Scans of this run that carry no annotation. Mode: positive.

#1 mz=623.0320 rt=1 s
269.936 [5] 289.944 [8] 331.953 [13]
351.961 [11] 353.953 [6] 373.962 [5]
393.970 [21] 413.976 [13] 415.972 [16]
455.985 [20] 457.981 [7] 475.995 [25]
477.989 [38] 478.985 [5] 540.005 [100]
541.010 [13] 558.017 [31] 623.031 [89]

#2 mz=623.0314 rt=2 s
269.937 [6] 287.948 [6] 289.944 [8]
290.927 [5] 331.955 [13] 351.960 [10]
353.954 [6] 393.970 [23] 413.977 [15]
415.970 [17] 455.988 [23] 457.984 [7]
475.993 [25] 477.990 [40] 540.006 [100]
541.009 [11] 558.016 [34] 623.031 [95]

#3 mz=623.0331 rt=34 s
289.944 [8] 290.927 [6] 331.952 [14]
351.961 [9] 373.959 [5] 393.969 [24]
413.977 [17] 415.971 [17] 455.991 [20]
457.986 [7] 475.995 [24] 477.990 [43]
478.987 [6] 540.007 [100] 541.006 [15]
558.017 [37] 559.021 [5] 623.031 [89]

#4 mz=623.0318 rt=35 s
269.936 [6] 289.944 [8] 290.928 [6]
331.953 [13] 351.959 [10] 393.971 [22]
395.961 [5] 413.978 [15] 415.974 [18]
455.984 [19] 457.975 [6] 475.995 [21]
477.988 [41] 539.917 [9] 540.007 [100]
541.008 [11] 558.018 [34] 623.033 [88]

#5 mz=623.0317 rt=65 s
269.936 [5] 289.944 [7] 290.927 [5]
331.954 [12] 351.957 [9] 393.970 [23]
395.965 [6] 413.977 [17] 415.972 [14]
455.986 [21] 457.983 [7] 475.995 [22]
477.988 [38] 478.988 [5] 540.006 [100]
541.011 [13] 558.018 [35] 623.032 [85]

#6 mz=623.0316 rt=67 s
287.945 [6] 289.942 [8] 291.940 [6]
331.953 [12] 351.959 [8] 353.956 [6]
373.965 [5] 393.969 [21] 413.977 [12]
415.972 [15] 455.988 [20] 457.983 [7]
475.994 [22] 477.988 [40] 540.006 [100]
541.008 [12] 558.017 [33] 623.033 [94]

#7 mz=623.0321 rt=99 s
289.944 [10] 331.953 [14] 351.960 [9]
353.957 [6] 373.962 [5] 393.971 [26]
395.967 [6] 413.978 [16] 415.971 [15]
455.987 [22] 457.986 [5] 475.992 [23]
477.989 [42] 478.989 [6] 540.006 [100]
541.014 [12] 558.018 [38] 623.032 [92]

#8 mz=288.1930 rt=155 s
102.096 [5] 110.075 [11] 116.074 [8]
157.062 [10] 161.098 [5] 170.096 [5]
199.106 [8] 202.145 [6] 203.096 [5]
211.090 [6] 216.124 [5] 225.117 [6]
256.159 [10] 270.170 [5] 273.160 [7]
274.134 [7] 286.179 [8] 288.197 [100]

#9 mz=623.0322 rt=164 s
289.941 [8] 291.937 [5] 329.954 [6]
331.951 [12] 351.957 [8] 353.953 [5]
393.971 [23] 395.967 [5] 413.975 [14]
415.972 [13] 455.987 [20] 457.986 [7]
475.993 [25] 477.989 [36] 540.007 [100]
541.010 [13] 558.017 [31] 623.032 [92]

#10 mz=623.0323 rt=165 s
269.937 [5] 289.944 [7] 291.935 [6]
331.953 [13] 333.951 [6] 351.959 [10]
393.970 [23] 413.976 [16] 415.973 [15]
455.987 [19] 457.981 [7] 475.993 [26]
477.989 [43] 478.990 [5] 540.005 [100]
541.006 [11] 558.017 [34] 623.032 [88]

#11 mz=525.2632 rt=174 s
144.102 [5] 237.124 [6] 279.135 [5]
354.241 [82] 355.246 [19] 356.259 [4]
372.248 [8] 505.245 [4] 507.250 [100]
508.125 [4] 508.155 [4] 508.196 [7]
508.251 [35] 509.206 [6] 509.260 [9]
523.240 [10] 523.282 [4] 525.262 [62]

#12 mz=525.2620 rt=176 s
115.040 [7] 178.093 [6] 187.110 [6]
201.124 [9] 203.105 [10] 246.148 [7]
300.118 [6] 300.154 [8] 354.243 [100]
355.247 [14] 398.225 [13] 505.235 [6]
507.141 [6] 507.258 [25] 508.214 [6]
508.252 [14] 523.232 [21] 525.258 [31]

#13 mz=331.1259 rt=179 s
136.062 [10] 155.115 [8] 158.116 [10]
168.067 [8] 169.078 [100] 170.051 [10]
170.084 [13] 171.114 [8] 173.101 [8]
185.164 [9] 199.991 [9] 212.125 [11]
241.098 [19] 260.063 [8] 285.101 [10]
314.114 [10] 329.206 [11] 331.124 [71]

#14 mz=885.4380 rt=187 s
98.060 [5] 126.053 [6] 195.109 [7]
219.159 [5] 245.133 [5] 267.102 [9]
363.201 [4] 441.231 [5] 445.197 [20]
542.251 [32] 543.250 [10] 544.252 [5]
639.301 [100] 640.286 [22] 641.295 [6]
644.015 [15] 738.342 [4] 885.440 [7]

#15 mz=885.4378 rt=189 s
116.073 [6] 126.050 [7] 167.126 [6]
169.086 [5] 195.105 [6] 248.147 [5]
344.201 [5] 363.194 [7] 413.216 [7]
445.168 [7] 542.185 [6] 542.249 [34]
543.241 [13] 618.112 [5] 622.039 [7]
639.299 [100] 640.284 [29] 885.437 [10]

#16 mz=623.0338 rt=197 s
289.942 [8] 331.953 [14] 351.961 [10]
353.954 [5] 373.964 [5] 393.970 [25]
413.975 [13] 415.972 [14] 455.984 [20]
457.985 [7] 475.993 [24] 477.989 [43]
478.991 [6] 540.006 [99] 541.008 [14]
558.020 [33] 559.015 [5] 623.032 [100]

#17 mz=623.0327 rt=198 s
269.934 [7] 289.943 [7] 290.930 [5]
331.952 [13] 351.957 [10] 353.953 [6]
393.972 [23] 413.980 [17] 415.973 [18]
455.986 [22] 457.981 [7] 475.995 [24]
477.989 [39] 478.989 [6] 540.005 [100]
541.008 [10] 558.020 [35] 623.032 [91]

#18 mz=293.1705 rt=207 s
103.050 [21] 112.086 [51] 157.112 [55]
169.129 [38] 175.123 [11] 196.138 [36]
211.155 [100] 215.135 [36] 216.150 [11]
228.180 [75] 229.192 [13] 238.169 [11]
240.152 [11] 255.190 [44] 256.178 [77]
273.204 [12] 277.127 [11] 282.195 [38]

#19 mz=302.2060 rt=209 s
114.064 [6] 119.040 [7] 124.087 [6]
131.087 [9] 133.065 [8] 143.083 [10]
143.119 [51] 170.094 [6] 173.075 [6]
186.096 [6] 187.143 [6] 191.033 [8]
204.140 [7] 208.105 [6] 226.072 [6]
284.204 [6] 286.174 [7] 302.206 [100]

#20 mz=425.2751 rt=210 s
116.070 [14] 119.092 [3] 126.020 [3]
144.081 [3] 175.110 [6] 183.148 [100]
184.149 [8] 185.165 [7] 195.113 [3]
211.144 [64] 212.144 [11] 213.159 [8]
215.133 [14] 251.136 [3] 266.114 [4]
289.111 [4] 310.213 [6] 328.159 [3]

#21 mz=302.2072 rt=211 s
120.080 [2] 143.084 [4] 143.116 [4]
147.106 [3] 161.088 [2] 173.096 [2]
185.133 [3] 186.089 [3] 186.123 [2]
215.141 [3] 216.130 [3] 230.094 [2]
233.119 [3] 264.181 [3] 269.159 [2]
286.181 [8] 300.157 [3] 302.209 [100]

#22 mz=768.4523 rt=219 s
112.078 [5] 173.105 [4] 195.120 [9]
199.183 [6] 227.171 [7] 282.144 [7]
295.126 [5] 298.171 [8] 321.126 [4]
323.176 [4] 392.219 [5] 395.230 [7]
445.234 [15] 525.247 [5] 542.284 [100]
543.210 [5] 543.288 [31] 544.294 [6]

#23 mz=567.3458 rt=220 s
148.005 [32] 169.134 [17] 183.135 [9]
199.111 [11] 213.125 [26] 223.107 [14]
229.163 [14] 245.123 [13] 397.220 [9]
411.295 [13] 488.257 [9] 532.241 [11]
550.244 [11] 552.239 [21] 564.314 [25]
565.253 [9] 565.313 [21] 567.341 [100]

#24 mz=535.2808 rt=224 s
126.022 [100] 148.002 [72] 159.115 [37]
161.133 [30] 199.146 [41] 208.064 [30]
211.142 [30] 213.162 [36] 224.060 [32]
335.211 [33] 337.248 [33] 408.282 [34]
462.259 [51] 463.273 [30] 478.258 [47]
484.246 [31] 533.306 [56] 535.282 [77]

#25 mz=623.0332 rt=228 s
289.942 [8] 311.947 [5] 331.951 [13]
333.948 [5] 351.954 [8] 353.952 [6]
393.971 [27] 413.976 [14] 415.971 [13]
455.989 [21] 457.979 [6] 475.991 [18]
477.989 [42] 478.983 [6] 540.005 [100]
541.009 [13] 558.018 [35] 623.032 [96]

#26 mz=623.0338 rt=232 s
287.948 [6] 289.945 [9] 290.931 [5]
331.953 [10] 351.956 [9] 353.953 [6]
393.970 [20] 413.977 [15] 415.971 [14]
455.988 [22] 457.979 [6] 475.995 [24]
477.989 [43] 478.988 [6] 540.005 [100]
541.008 [11] 558.017 [33] 623.033 [98]

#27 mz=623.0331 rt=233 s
287.943 [5] 289.941 [5] 331.952 [11]
351.959 [9] 353.960 [5] 373.962 [4]
393.970 [23] 413.976 [16] 415.971 [14]
455.988 [20] 457.983 [5] 475.992 [21]
477.988 [40] 478.985 [5] 540.006 [99]
541.009 [13] 558.017 [34] 623.031 [100]

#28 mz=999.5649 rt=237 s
337.250 [4] 450.265 [38] 451.270 [9]
452.269 [2] 462.266 [23] 463.269 [7]
468.275 [6] 478.261 [7] 479.262 [2]
480.276 [100] 481.278 [26] 482.275 [6]
496.274 [5] 498.286 [11] 499.289 [3]
516.295 [3]

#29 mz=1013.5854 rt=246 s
126.023 [2] 337.252 [3] 462.265 [13]
463.270 [4] 480.276 [100] 481.280 [28]
482.279 [9] 498.286 [14] 499.286 [5]
516.297 [3]

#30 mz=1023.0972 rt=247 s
462.265 [5] 463.268 [2] 480.277 [100]
481.278 [32] 482.280 [9] 483.275 [2]
498.288 [43] 499.291 [15] 500.292 [4]
516.298 [27] 517.299 [8] 518.299 [2]
995.583 [3] 1013.581 [6] 1014.582 [5]
1015.584 [2]

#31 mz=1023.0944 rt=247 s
462.263 [4] 480.276 [100] 481.281 [30]
482.282 [9] 483.281 [3] 498.288 [42]
499.290 [12] 500.291 [4] 516.298 [20]
517.303 [6] 518.294 [2] 1013.583 [5]
1014.582 [3]

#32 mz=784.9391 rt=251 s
201.165 [3] 337.255 [5] 462.268 [12]
463.261 [3] 480.278 [100] 481.280 [33]
482.278 [11] 483.280 [2] 498.289 [10]
499.290 [4] 502.260 [9] 503.264 [2]
516.302 [4] 520.270 [19] 521.267 [6]
538.282 [62] 539.283 [16] 540.278 [5]

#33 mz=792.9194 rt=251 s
147.117 [3] 255.211 [3] 309.252 [3]
337.251 [5] 462.231 [4] 462.269 [12]
463.277 [4] 480.149 [3] 480.277 [100]
481.191 [3] 481.279 [25] 482.278 [12]
498.293 [4] 518.231 [7] 519.225 [3]
520.262 [3] 538.277 [8] 539.300 [3]

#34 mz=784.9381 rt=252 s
304.123 [2] 337.248 [3] 462.265 [14]
463.266 [3] 480.276 [100] 481.279 [28]
482.279 [12] 498.284 [9] 499.292 [3]
502.263 [10] 503.261 [3] 516.296 [5]
520.269 [18] 521.276 [7] 522.268 [3]
538.280 [58] 539.285 [17] 540.286 [6]

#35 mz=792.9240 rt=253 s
126.022 [2] 201.162 [3] 255.203 [3]
337.249 [6] 462.273 [10] 463.266 [4]
464.275 [2] 480.276 [100] 481.280 [30]
482.281 [7] 498.289 [10] 516.280 [2]
518.221 [6] 520.254 [4] 536.229 [3]
538.281 [11] 539.279 [3]

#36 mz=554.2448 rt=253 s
126.020 [1] 145.104 [2] 147.117 [2]
199.990 [6] 201.992 [2] 218.002 [2]
265.197 [1] 342.269 [3] 365.281 [1]
518.230 [7] 519.225 [2] 526.232 [1]
534.205 [1] 536.237 [21] 537.177 [2]
537.238 [5] 538.243 [2] 554.247 [100]

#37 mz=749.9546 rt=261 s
201.163 [2] 339.267 [4] 464.281 [100]
465.284 [31] 466.282 [9] 482.291 [13]
483.294 [4] 500.304 [2]

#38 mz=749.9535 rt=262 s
339.266 [3] 464.281 [100] 465.284 [30]
466.284 [9] 482.291 [12] 483.295 [4]
500.302 [3]

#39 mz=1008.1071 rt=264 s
464.281 [100] 465.285 [31] 466.283 [15]
467.281 [6] 480.278 [11] 481.279 [3]
482.292 [40] 483.295 [15] 484.291 [5]
498.288 [5] 500.302 [17] 501.306 [7]
504.273 [5] 516.300 [3] 522.285 [41]
523.288 [12] 999.605 [9] 1000.606 [5]

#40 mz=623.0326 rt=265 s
269.938 [6] 289.946 [7] 291.938 [5]
331.953 [12] 351.958 [10] 393.970 [23]
395.967 [5] 413.975 [16] 415.971 [13]
455.986 [21] 457.985 [6] 475.994 [24]
477.989 [40] 478.989 [5] 540.006 [100]
541.007 [12] 558.016 [33] 623.030 [91]

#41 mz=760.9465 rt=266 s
148.005 [4] 208.065 [3] 339.266 [3]
464.281 [100] 465.283 [33] 466.287 [9]
480.272 [9] 481.284 [3] 482.291 [17]
483.291 [4] 486.266 [17] 487.268 [6]
500.308 [3] 504.275 [23] 505.271 [7]
522.285 [47] 523.288 [16] 524.285 [5]

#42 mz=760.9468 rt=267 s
148.004 [3] 208.060 [3] 339.269 [4]
464.281 [100] 465.286 [32] 466.285 [10]
480.277 [6] 481.285 [3] 482.288 [16]
483.299 [5] 486.262 [19] 487.270 [7]
500.304 [3] 504.274 [25] 505.278 [8]
522.286 [47] 523.287 [15] 524.290 [5]

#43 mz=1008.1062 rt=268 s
464.281 [100] 465.285 [34] 466.282 [15]
467.285 [7] 480.278 [9] 481.278 [4]
482.291 [47] 483.296 [14] 484.289 [6]
486.262 [3] 498.287 [4] 500.305 [19]
501.305 [6] 504.270 [5] 522.285 [53]
523.290 [13] 999.599 [10] 1000.618 [5]

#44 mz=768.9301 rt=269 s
175.146 [2] 201.167 [3] 215.177 [2]
339.273 [5] 464.281 [100] 465.284 [28]
466.282 [9] 467.286 [3] 482.290 [8]
483.295 [3] 486.263 [5] 502.228 [6]
503.220 [2] 504.274 [4] 522.287 [14]
523.294 [4]

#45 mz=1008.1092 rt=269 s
464.281 [100] 465.285 [31] 466.284 [15]
467.282 [7] 468.283 [3] 480.280 [8]
482.293 [43] 483.295 [14] 484.294 [6]
498.288 [4] 500.303 [18] 501.306 [5]
504.269 [4] 522.285 [49] 523.287 [13]
524.290 [4] 999.606 [10] 1000.612 [5]

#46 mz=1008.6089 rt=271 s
464.281 [100] 465.285 [29] 466.283 [12]
467.283 [5] 480.279 [11] 482.292 [46]
483.294 [14] 484.291 [4] 498.288 [3]
500.304 [19] 501.302 [5] 504.277 [6]
522.284 [47] 523.290 [16] 524.288 [5]
999.614 [9] 1000.612 [5] 1001.608 [3]

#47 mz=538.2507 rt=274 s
113.023 [2] 148.007 [4] 160.119 [2]
184.071 [4] 225.054 [3] 292.201 [2]
339.256 [2] 500.210 [2] 502.187 [5]
502.229 [10] 503.231 [3] 517.296 [3]
520.157 [3] 520.240 [22] 521.233 [11]
522.243 [4] 536.337 [4] 538.245 [100]

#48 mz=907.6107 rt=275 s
227.142 [3] 319.242 [4] 337.251 [22]
338.254 [6] 354.173 [3] 354.277 [100]
355.279 [29] 356.279 [4] 372.288 [63]
373.291 [16] 390.298 [15] 391.296 [3]
408.309 [30] 409.312 [7] 464.282 [49]
465.283 [14] 466.282 [4] 482.290 [6]

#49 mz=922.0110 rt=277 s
201.158 [1] 288.136 [1] 343.262 [1]
355.288 [1] 462.269 [1] 464.283 [11]
465.285 [6] 466.279 [1] 480.265 [1]
482.282 [2] 483.304 [1] 500.298 [2]
522.293 [1] 677.982 [2] 789.915 [1]
789.998 [3] 790.986 [1] 922.017 [100]

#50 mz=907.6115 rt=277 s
339.267 [4] 464.281 [100] 465.284 [29]
466.282 [7] 482.292 [13] 483.296 [3]
500.303 [3]

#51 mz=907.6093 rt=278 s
339.268 [4] 464.281 [100] 465.284 [29]
466.283 [8] 482.291 [10] 483.293 [3]
500.304 [3]

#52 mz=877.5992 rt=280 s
339.266 [4] 378.296 [2] 464.281 [100]
465.284 [28] 466.283 [8] 482.291 [11]
483.296 [3] 500.303 [4]

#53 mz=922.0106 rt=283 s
175.148 [3] 337.266 [2] 464.200 [3]
464.281 [40] 465.280 [11] 466.279 [2]
478.264 [3] 480.276 [5] 482.290 [10]
483.302 [3] 486.273 [2] 500.306 [5]
504.287 [2] 522.273 [2] 544.263 [3]
678.007 [2] 790.005 [3] 922.012 [100]

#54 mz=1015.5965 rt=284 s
464.281 [100] 465.280 [31] 466.284 [9]
478.254 [3] 480.281 [26] 481.282 [5]
482.292 [46] 483.295 [12] 484.287 [5]
498.282 [7] 500.303 [47] 501.300 [14]
502.304 [3] 516.295 [6] 522.282 [16]
523.285 [5] 999.603 [5] 1000.604 [6]

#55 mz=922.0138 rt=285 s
251.199 [2] 285.071 [2] 326.248 [2]
463.285 [2] 464.282 [12] 465.277 [4]
466.284 [2] 480.279 [2] 481.250 [2]
482.293 [3] 486.272 [3] 500.268 [2]
504.214 [2] 522.279 [5] 544.271 [6]
545.239 [2] 576.220 [2] 922.012 [100]

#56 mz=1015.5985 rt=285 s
464.167 [3] 464.282 [100] 465.284 [29]
466.280 [9] 480.277 [21] 481.275 [6]
482.291 [52] 483.297 [18] 484.293 [5]
498.285 [8] 500.305 [64] 501.311 [18]
502.301 [6] 516.300 [6] 522.286 [21]
523.284 [6] 999.597 [6] 1000.617 [3]

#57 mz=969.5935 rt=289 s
201.165 [3] 208.063 [3] 339.267 [7]
412.285 [3] 452.276 [7] 464.183 [5]
464.281 [100] 465.285 [26] 466.288 [10]
468.285 [3] 480.266 [3] 482.288 [11]
483.257 [3] 483.300 [4] 492.282 [3]
500.306 [5] 501.299 [4] 522.290 [4]

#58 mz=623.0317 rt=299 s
289.941 [7] 290.930 [6] 291.940 [5]
331.955 [10] 351.962 [9] 353.953 [5]
393.968 [22] 413.979 [14] 415.972 [17]
455.987 [15] 475.991 [21] 477.990 [41]
478.972 [5] 540.007 [100] 541.007 [12]
558.017 [30] 559.022 [5] 623.033 [100]

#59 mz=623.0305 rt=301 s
253.194 [13] 271.204 [7] 289.945 [10]
291.940 [5] 331.950 [11] 351.958 [11]
393.971 [24] 413.976 [14] 415.969 [16]
447.234 [6] 455.987 [21] 457.986 [7]
475.993 [21] 477.989 [43] 540.005 [100]
541.009 [13] 558.018 [32] 623.031 [91]

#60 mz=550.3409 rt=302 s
109.099 [7] 133.101 [7] 149.101 [7]
159.120 [11] 161.134 [9] 175.150 [10]
184.069 [8] 203.178 [10] 225.162 [10]
253.187 [9] 255.213 [9] 363.302 [15]
381.314 [100] 382.315 [31] 399.328 [43]
400.331 [9] 417.342 [15] 479.292 [9]

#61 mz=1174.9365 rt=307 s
339.268 [7] 356.292 [100] 357.296 [26]
358.300 [3] 374.303 [57] 375.306 [15]
376.312 [2] 392.311 [2] 414.299 [2]
747.606 [5] 748.610 [2] 765.613 [15]
766.619 [8] 767.615 [2] 783.624 [38]
784.630 [19] 785.633 [5]

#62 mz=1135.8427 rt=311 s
325.250 [8] 326.250 [3] 343.261 [100]
344.265 [24] 345.269 [3] 361.273 [15]
362.275 [4]

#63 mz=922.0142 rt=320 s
161.130 [4] 303.179 [3] 381.296 [3]
383.328 [3] 441.326 [3] 465.284 [3]
466.302 [5] 467.294 [5] 504.204 [3]
504.312 [15] 505.275 [4] 505.316 [6]
506.319 [4] 528.295 [3] 561.233 [3]
562.324 [3] 578.267 [5] 922.017 [100]

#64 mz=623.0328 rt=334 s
289.943 [8] 291.940 [6] 329.955 [4]
331.949 [10] 351.960 [9] 393.970 [21]
397.309 [18] 413.976 [11] 415.971 [17]
455.986 [19] 457.976 [6] 475.994 [24]
477.988 [43] 478.983 [6] 540.005 [92]
541.007 [12] 558.017 [29] 623.031 [100]

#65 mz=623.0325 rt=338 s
287.948 [8] 289.942 [5] 291.942 [5]
331.950 [11] 333.942 [5] 351.959 [8]
393.968 [21] 413.976 [15] 415.970 [10]
455.986 [22] 457.986 [6] 475.992 [23]
477.988 [34] 478.979 [7] 540.007 [100]
541.006 [13] 558.018 [35] 623.030 [94]

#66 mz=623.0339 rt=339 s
287.945 [5] 289.941 [6] 291.941 [6]
331.952 [11] 351.962 [8] 391.980 [5]
393.970 [22] 413.978 [15] 415.972 [16]
455.986 [19] 457.978 [6] 475.993 [29]
477.988 [43] 478.979 [7] 540.005 [100]
541.011 [12] 558.015 [36] 623.032 [95]

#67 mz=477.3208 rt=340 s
99.046 [5] 107.082 [4] 139.072 [4]
145.102 [4] 147.117 [14] 163.116 [4]
171.115 [6] 173.128 [8] 187.151 [4]
253.194 [81] 254.199 [20] 255.196 [4]
271.204 [100] 272.208 [15] 283.241 [5]
337.265 [5] 423.286 [4] 477.324 [4]

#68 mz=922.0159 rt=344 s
161.143 [3] 184.069 [10] 201.151 [3]
221.143 [3] 285.184 [4] 346.109 [3]
391.160 [5] 416.310 [6] 443.287 [3]
451.277 [5] 464.286 [6] 483.249 [5]
488.292 [4] 520.318 [5] 542.327 [6]
677.989 [5] 789.955 [5] 922.013 [100]

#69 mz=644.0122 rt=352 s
95.080 [10] 122.059 [13] 152.046 [14]
152.070 [21] 153.049 [9] 170.080 [9]
175.151 [10] 188.091 [61] 220.040 [18]
294.072 [13] 339.290 [100] 340.287 [44]
413.350 [11] 427.149 [9] 540.285 [10]
540.320 [13] 541.317 [10] 558.314 [31]

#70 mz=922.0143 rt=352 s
140.067 [4] 148.004 [3] 184.074 [11]
216.084 [3] 257.179 [4] 313.274 [8]
314.262 [4] 331.113 [3] 454.263 [5]
454.294 [6] 457.340 [4] 476.279 [4]
498.216 [4] 498.263 [6] 518.256 [4]
518.319 [6] 789.986 [5] 922.013 [100]

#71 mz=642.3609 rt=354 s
122.061 [11] 140.071 [8] 152.068 [18]
184.073 [7] 188.047 [10] 188.092 [36]
206.102 [11] 220.036 [19] 265.008 [8]
294.045 [7] 294.078 [11] 339.238 [10]
339.290 [100] 340.292 [27] 540.310 [10]
541.313 [6] 558.320 [27] 559.313 [8]

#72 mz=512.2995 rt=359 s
102.056 [38] 122.060 [5] 124.996 [5]
140.066 [6] 155.014 [5] 175.151 [6]
184.072 [100] 185.081 [7] 238.119 [8]
239.123 [13] 240.130 [7] 310.311 [4]
313.272 [65] 314.275 [16] 315.276 [4]
340.276 [5] 510.278 [5] 510.342 [5]

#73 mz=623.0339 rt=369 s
287.948 [6] 289.945 [10] 331.954 [11]
351.961 [13] 353.960 [7] 373.966 [6]
393.969 [25] 413.975 [17] 415.972 [18]
455.983 [19] 457.983 [7] 475.984 [22]
477.988 [38] 478.988 [6] 540.006 [100]
541.011 [16] 558.015 [35] 623.034 [92]

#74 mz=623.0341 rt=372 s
289.941 [9] 311.948 [6] 331.957 [15]
351.961 [8] 353.958 [6] 371.969 [6]
393.968 [21] 413.982 [15] 415.968 [14]
455.990 [22] 457.992 [10] 475.994 [22]
477.988 [44] 478.977 [7] 540.006 [100]
541.011 [12] 558.017 [38] 623.032 [99]

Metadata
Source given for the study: animalia
Instrument: maXis
Preparation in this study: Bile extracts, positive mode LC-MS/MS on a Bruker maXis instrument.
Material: bile
Method: positive mode LC-MS/MS, maXis
Dataset: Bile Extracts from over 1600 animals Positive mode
